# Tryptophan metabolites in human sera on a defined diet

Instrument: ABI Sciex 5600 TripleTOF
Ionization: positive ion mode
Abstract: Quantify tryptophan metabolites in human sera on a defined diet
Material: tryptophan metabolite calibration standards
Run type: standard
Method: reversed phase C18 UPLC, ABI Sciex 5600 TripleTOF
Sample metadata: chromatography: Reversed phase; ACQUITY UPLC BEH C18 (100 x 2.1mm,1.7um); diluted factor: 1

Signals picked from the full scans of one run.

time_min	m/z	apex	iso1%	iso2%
13.34	367.256	7.7e1	-	-
13.42	305.244	1.4e2	-	-
13.42	416.268	1.1e2	-	-
13.42	329.252	6.9e1	-	-
13.42	252.163	6.8e1	-	-
13.42	125.119	5.4e1	-	-
13.46	325.204	1.6e2	-	-
13.46	157.101	1.3e2	-	-
13.46	167.124	8.9e1	-	-
13.49	393.347	2.3e2	-	-
13.49	215.151	2.0e2	-	-
13.49	419.368	1.9e2	-	-
13.49	335.262	1.8e2	-	-
13.49	253.173	1.4e2	-	-
13.49	323.262	1.4e2	-	-
13.49	229.226	1.3e2	-	-
13.49	179.163	1.3e2	-	-
13.49	309.207	1.2e2	-	-
13.49	283.151	1.2e2	-	-
13.49	213.172	1.1e2	-	-
13.49	263.191	1.1e2	-	-
13.49	249.140	1.0e2	-	-
13.49	151.091	9.1e1	-	-
13.49	170.114	8.1e1	-	-
13.49	139.054	7.6e1	-	-
13.49	211.157	7.5e1	-	-
13.49	140.108	7.4e1	-	-
13.49	119.099	6.8e1	-	-
13.53	309.245	2.2e2	-	-
13.53	442.362	1.6e2	-	-
13.53	295.264	1.5e2	-	-
13.53	197.176	1.5e2	-	-
13.53	218.132	1.5e2	-	-
13.53	291.230	1.4e2	-	-
13.53	242.311	1.4e2	-	-
13.53	149.147	1.4e2	-	-
13.53	293.169	1.3e2	-	-
13.53	257.172	1.3e2	-	-
13.53	385.230	1.2e2	-	-
13.53	184.908	1.1e2	-	-
